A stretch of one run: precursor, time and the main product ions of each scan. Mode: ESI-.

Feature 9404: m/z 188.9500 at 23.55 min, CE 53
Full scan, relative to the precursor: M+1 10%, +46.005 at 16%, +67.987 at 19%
55.189 71
112.344 87
139.745 100
142.328 85
147.332 81
159.160 89
164.071 88

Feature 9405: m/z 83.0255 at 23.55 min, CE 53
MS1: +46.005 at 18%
55.545 32
57.970 33
58.305 32
59.933 30
83.026 100

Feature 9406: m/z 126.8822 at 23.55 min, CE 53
54.308 11
79.444 10
80.521 11
82.947 100
88.358 11
93.121 12
103.046 11

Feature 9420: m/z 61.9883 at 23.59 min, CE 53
61.988 100

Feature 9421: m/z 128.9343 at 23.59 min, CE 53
53.877 36
55.096 27
58.029 27
60.319 27
79.195 33
84.274 32
84.944 100
102.435 29
124.700 36

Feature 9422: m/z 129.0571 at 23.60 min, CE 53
81.008 37
84.944 100

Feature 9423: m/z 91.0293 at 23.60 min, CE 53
58.632 30
60.084 31
60.280 33
68.530 30
91.029 100

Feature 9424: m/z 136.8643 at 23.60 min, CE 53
91.919 22
93.035 90
136.864 100

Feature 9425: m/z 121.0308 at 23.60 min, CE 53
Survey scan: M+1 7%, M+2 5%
59.222 12
60.398 11
65.354 9
84.770 11
110.937 13
111.278 11
121.031 100

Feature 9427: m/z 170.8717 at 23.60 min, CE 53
61.966 79
75.051 87
127.145 82
139.005 100

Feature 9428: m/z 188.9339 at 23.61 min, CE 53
53.446 40
58.881 42
70.424 39
74.116 46
91.976 52
128.525 44
144.961 100
157.243 52
186.647 46

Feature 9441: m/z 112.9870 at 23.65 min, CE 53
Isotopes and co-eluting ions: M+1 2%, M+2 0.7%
59.010 4
59.754 3
68.996 100
69.367 3
108.505 3

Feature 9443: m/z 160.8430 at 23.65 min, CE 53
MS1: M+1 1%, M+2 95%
69.235 8
71.303 9
73.030 9
91.031 9
99.742 9
160.843 100

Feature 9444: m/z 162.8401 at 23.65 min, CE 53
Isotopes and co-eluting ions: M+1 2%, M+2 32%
101.098 10
146.065 10
149.056 9
162.840 100

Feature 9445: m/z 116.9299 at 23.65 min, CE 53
71.050 30
91.911 29
99.927 86
116.930 100

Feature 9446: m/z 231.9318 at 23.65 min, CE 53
52.908 72
66.638 93
80.438 79
92.542 86
95.499 91
111.198 91
173.694 95
228.192 100

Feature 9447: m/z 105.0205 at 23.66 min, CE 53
70.065 82
83.611 100
90.351 91

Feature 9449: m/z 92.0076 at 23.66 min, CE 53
62.513 64
90.020 100

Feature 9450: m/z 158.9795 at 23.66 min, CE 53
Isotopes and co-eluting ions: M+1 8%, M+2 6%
55.127 75
68.585 83
78.123 90
94.061 100
118.181 94

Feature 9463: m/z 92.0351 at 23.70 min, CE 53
57.662 3
63.955 3
92.035 100

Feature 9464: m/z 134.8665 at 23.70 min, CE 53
59.917 5
62.053 5
99.940 6
134.867 100

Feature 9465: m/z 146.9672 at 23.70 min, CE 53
61.988 100
87.926 5
89.025 5
102.950 8

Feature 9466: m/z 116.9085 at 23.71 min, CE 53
73.030 48
99.927 100

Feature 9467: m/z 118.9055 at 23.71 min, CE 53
51.768 72
53.932 85
67.871 84
91.974 100

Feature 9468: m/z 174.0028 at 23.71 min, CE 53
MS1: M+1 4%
51.532 6
53.023 6
54.140 6
58.212 7
61.988 100
93.164 6
142.229 6

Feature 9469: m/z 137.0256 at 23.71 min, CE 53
91.974 32
93.036 100
93.958 22

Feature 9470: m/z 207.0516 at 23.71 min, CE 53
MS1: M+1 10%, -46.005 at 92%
51.965 90
56.990 85
71.988 91
74.880 90
84.991 100

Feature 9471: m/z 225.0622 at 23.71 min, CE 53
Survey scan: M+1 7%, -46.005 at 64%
50.880 74
52.569 75
55.657 79
58.372 71
58.637 83
62.242 85
120.396 84
120.696 100

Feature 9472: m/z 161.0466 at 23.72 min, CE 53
79.909 71
96.957 73
111.952 85
147.929 100

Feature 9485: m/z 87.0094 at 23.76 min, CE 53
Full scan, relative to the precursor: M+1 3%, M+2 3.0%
54.531 16
61.587 18
63.768 16
87.009 100

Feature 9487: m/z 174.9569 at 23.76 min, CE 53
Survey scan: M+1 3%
62.957 17
89.999 14
90.972 24
118.968 100
146.962 80

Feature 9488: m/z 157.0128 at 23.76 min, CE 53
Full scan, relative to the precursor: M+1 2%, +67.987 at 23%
63.136 24
76.021 26
89.025 100
114.299 24
133.842 27

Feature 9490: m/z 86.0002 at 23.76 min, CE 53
50.573 43
62.933 49
69.127 53
77.358 43
86.000 100

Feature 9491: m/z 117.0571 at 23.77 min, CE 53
54.964 20
71.050 24
99.927 100
102.851 23
117.057 30

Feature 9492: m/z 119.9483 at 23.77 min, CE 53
54.340 10
61.279 11
61.988 100
78.227 10
82.595 12
90.300 12
91.973 14
99.375 12
112.383 14

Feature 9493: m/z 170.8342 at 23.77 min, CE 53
59.927 64
62.205 72
126.882 100

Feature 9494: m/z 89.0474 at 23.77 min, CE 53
71.014 100
72.993 16
87.009 49

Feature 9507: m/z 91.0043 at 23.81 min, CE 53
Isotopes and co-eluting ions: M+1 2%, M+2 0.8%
51.685 78
52.969 100
58.179 83
59.106 83
61.468 78
76.936 81
79.637 82
80.243 81
81.801 93

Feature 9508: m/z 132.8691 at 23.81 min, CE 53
52.378 5
56.236 6
58.400 5
61.902 5
63.260 5
63.876 5
84.063 6
88.833 6
90.261 6
104.741 6
121.775 6
132.869 100

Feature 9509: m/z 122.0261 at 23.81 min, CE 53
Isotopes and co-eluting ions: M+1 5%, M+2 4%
51.925 33
58.904 31
61.988 84
70.049 34
94.031 100
101.889 36
122.026 62

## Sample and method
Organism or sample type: Rattus norvegicus
Acquired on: Thermo Q Exactive Orbitrap
Study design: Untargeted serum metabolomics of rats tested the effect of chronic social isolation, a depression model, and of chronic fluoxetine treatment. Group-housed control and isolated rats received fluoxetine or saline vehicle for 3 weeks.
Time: 3 weeks treatment
Material: serum
Health: control (group housed)
Dose: 15 mg/kg/day
Treatment: fluoxetine
Title: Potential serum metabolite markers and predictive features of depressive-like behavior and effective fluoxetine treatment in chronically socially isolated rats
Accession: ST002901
